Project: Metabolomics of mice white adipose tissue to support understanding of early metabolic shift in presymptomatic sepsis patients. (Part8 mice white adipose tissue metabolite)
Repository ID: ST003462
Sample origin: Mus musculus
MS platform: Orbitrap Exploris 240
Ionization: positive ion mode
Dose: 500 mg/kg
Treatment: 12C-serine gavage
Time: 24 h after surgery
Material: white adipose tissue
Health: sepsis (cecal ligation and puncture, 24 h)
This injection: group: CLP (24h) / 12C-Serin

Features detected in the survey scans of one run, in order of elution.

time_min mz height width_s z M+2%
7.85 100.076 3.2e5 5 - -
7.85 99.044 2.5e5 8 - -
7.85 167.091 2.2e5 60 - -
7.85 200.165 1.9e5 8 - -
7.86 237.147 4.0e5 7 - -
7.86 137.132 3.1e5 5 - -
7.86 185.154 2.7e5 5 - -
7.86 442.337 2.3e5 4 - -
7.86 117.055 1.6e5 3 - -
7.86 167.143 1.4e5 7 - -
7.86 223.132 1.2e5 4 - -
7.87 102.091 3.2e5 5 - -
7.87 247.133 2.7e5 3 - -
7.87 281.174 2.1e5 7 - -
7.87 115.038 1.3e5 5 - -
7.87 203.081 1.2e5 28 - -
7.88 268.238 1.9e5 4 - -
7.89 98.984 5.6e5 4 - -
7.89 176.989 5.5e5 3 - -
7.89 350.987 5.2e5 3 - -
7.89 116.107 1.7e5 70 - -
7.89 88.112 1.3e5 59 - -
7.89 228.232 1.2e5 5 - -
7.90 392.228 5.2e5 3 - -
7.90 244.206 4.6e5 3 - -
7.90 223.117 1.9e5 60 - -
7.90 207.174 1.8e5 12 - -
7.90 242.284 1.8e5 3 - -
7.90 325.199 1.6e5 8 - -
7.90 153.127 1.4e5 16 - -
7.90 193.122 1.4e5 12 - -
7.90 84.081 1.1e5 58 - -
7.90 190.077 9.8e4 6 - -
7.91 253.143 2.3e5 8 - -
7.91 214.180 1.1e5 4 - -
7.93 308.185 4.5e5 3 - -
7.93 197.154 3.2e5 23 - -
7.93 543.260 2.5e5 3 - -
7.93 120.102 1.2e5 14 - -
7.94 266.139 3.8e5 4 - -
7.94 210.185 2.2e5 3 - -
7.94 179.143 1.7e5 22 - -
7.94 242.175 1.4e5 3 - -
7.95 242.212 5.1e5 4 - -
7.95 369.384 2.6e5 21 - -
7.95 264.194 2.3e5 3 - -
7.95 286.201 1.4e5 3 - -
7.95 229.068 1.4e5 3 - -
7.95 183.078 1.3e5 59 - -
7.96 183.174 1.8e5 36 - -
7.96 181.159 1.5e5 9 - -
7.96 255.195 1.2e5 9 - -
7.96 283.190 1.1e5 7 - -
7.97 396.274 3.1e5 3 - -
7.97 263.164 3.0e5 7 - -
7.97 317.172 2.1e5 3 - -
7.97 165.055 1.6e5 3 - -
7.97 90.091 1.4e5 59 - -
7.97 71.086 1.3e5 52 - -
7.97 301.141 1.3e5 57 - -
7.97 297.169 1.1e5 3 - -
7.98 97.101 5.7e5 3 - -
7.98 135.080 4.9e5 3 - -
7.98 277.179 3.5e5 5 - -
7.98 179.107 3.4e5 3 - -
7.98 311.185 2.3e5 3 - -
7.98 163.075 1.6e5 4 - -
7.98 203.107 1.5e5 5 - -
7.98 364.834 9.6e4 49 - -
7.99 309.204 4.8e5 4 - -
7.99 187.148 3.7e5 4 - -
7.99 427.317 3.3e5 3 - -
7.99 205.159 2.9e5 6 - -
7.99 233.175 1.0e5 5 - -
7.99 321.315 9.5e4 9 - -
7.99 127.075 8.2e4 7 - -
8.00 240.196 1.8e5 3 - -
8.00 115.039 1.3e5 10 - -
8.00 236.072 1.2e5 8 - -
8.00 215.093 1.1e5 7 - -
8.01 213.185 2.7e5 11 - -
8.01 277.201 2.1e5 3 - -
8.01 161.132 1.3e5 7 - -
8.01 239.126 1.1e5 3 - -
8.01 175.090 9.7e4 7 - -
8.02 384.275 4.1e5 6 - -
8.02 285.206 3.1e5 5 - -
8.02 267.195 2.8e5 13 - -
8.02 307.188 2.8e5 5 - -
8.02 534.291 2.4e5 3 - -
8.02 339.214 2.3e5 3 - -
8.02 241.143 1.7e5 3 - -
8.02 267.268 9.7e4 6 - -
8.02 129.054 8.3e4 7 - -
8.03 318.281 4.1e5 3 1 -
8.03 490.265 3.7e5 3 - -
8.03 446.238 3.7e5 3 - -
8.03 355.246 3.0e5 3 - -
8.03 297.242 2.9e5 5 - -
8.03 450.825 1.7e5 62 - -
8.03 367.246 1.0e5 4 - -
8.03 134.959 9.0e4 5 - -
8.03 98.096 8.1e4 4 - -
8.05 376.297 5.3e5 19 - -
8.05 287.233 1.6e5 3 - -
8.05 500.379 1.2e5 5 - -
8.05 137.132 1.1e5 4 - -
8.05 299.062 1.0e5 5 - -
8.06 333.300 1.5e5 57 - -
8.06 362.330 1.0e5 5 - -
8.06 228.232 8.7e4 4 - -
8.07 210.185 2.7e5 5 - -
8.07 258.206 1.1e5 3 - -
8.08 281.138 5.1e5 3 - -
8.08 488.301 4.1e5 3 - -
8.08 173.154 3.6e5 5 - -
8.08 319.175 3.6e5 3 - -
8.08 453.167 3.5e5 3 - -
8.08 223.169 3.1e5 24 - -
8.08 548.322 3.0e5 3 - -
8.08 458.235 2.8e5 3 - -
8.08 397.201 2.7e5 3 - -
8.08 295.118 2.6e5 3 - -
8.08 264.873 2.6e5 120 - -
8.08 217.107 2.4e5 8 - -
8.08 251.173 2.1e5 3 - -
8.08 397.272 2.0e5 14 - -
8.08 313.957 1.5e5 34 - -
8.08 146.974 1.3e5 53 - -
8.08 332.860 1.1e5 28 - -
8.08 165.127 1.1e5 6 - -
8.08 282.883 1.0e5 48 - -
8.08 399.236 9.1e4 11 - -
8.08 282.279 8.1e4 8 - -
8.09 171.138 5.7e5 14 - -
8.09 184.169 3.1e5 4 - -
8.09 115.112 2.4e5 4 - -
8.09 102.128 1.4e5 59 - -
8.09 127.112 1.2e5 16 - -
8.09 233.175 1.1e5 9 - -
8.09 163.075 8.7e4 10 - -
8.10 254.211 4.5e5 3 - -
8.10 620.364 3.8e5 3 - -
8.10 272.222 3.3e5 2 - -
8.10 236.165 3.1e5 4 - -
8.10 271.188 2.5e5 5 - -
8.10 236.072 1.2e5 43 - -
8.11 225.091 5.2e5 3 - -
8.11 225.185 1.8e5 39 - -
8.11 344.228 1.4e5 59 - -
8.11 342.309 1.3e5 9 - -
8.11 265.179 1.2e5 10 - -
8.12 214.253 5.3e5 4 - -
8.12 314.850 3.5e5 106 - -
8.12 283.188 2.9e5 3 - -
8.12 267.157 1.3e5 12 - -
8.12 378.813 1.3e5 59 - -
8.12 455.334 1.1e5 7 - -
8.12 229.199 1.0e5 4 - -
8.12 167.143 9.2e4 5 - -
8.12 175.112 7.4e4 4 - -
8.13 331.217 3.2e5 3 - -
8.13 377.300 2.9e5 10 - -
8.13 226.217 2.1e5 3 - -
8.13 278.888 1.7e5 59 - -
8.13 247.227 1.3e5 55 - -
8.13 228.232 1.2e5 40 - -
8.13 221.154 1.1e5 16 - -
8.13 98.096 1.1e5 40 - -
8.13 376.342 1.1e5 14 - -
8.14 143.070 4.6e5 4 - -
8.14 253.180 4.4e5 6 - -
8.14 200.237 3.4e5 3 - -
8.14 111.044 2.8e5 3 - -
8.14 149.132 2.6e5 4 - -
8.14 215.093 1.3e5 40 - -
8.14 263.889 1.3e5 58 - -
8.14 368.425 1.0e5 39 - -
8.14 291.195 9.8e4 4 - -
8.14 518.812 8.1e4 6 - -
8.15 294.206 5.4e5 3 - -
8.15 177.127 4.2e5 4 - -
8.15 153.127 4.1e5 4 - -
8.15 135.117 3.6e5 4 - -
8.15 219.174 3.3e5 6 - -
8.15 149.060 3.2e5 3 - -
8.15 253.141 2.5e5 5 - -
8.15 239.201 2.5e5 5 - -
8.15 243.243 2.2e5 3 - -
8.15 141.102 1.9e5 60 - -
8.15 604.369 1.4e5 3 - -
8.15 115.038 1.2e5 9 - -
8.15 113.096 1.2e5 35 - -
8.15 139.075 1.2e5 5 - -
8.15 193.122 1.0e5 18 - -
8.17 149.096 3.3e5 4 - -
8.17 201.128 2.9e5 3 - -
8.17 221.190 1.8e5 3 - -
8.17 294.183 1.6e5 3 - -
8.17 211.206 1.5e5 5 - -
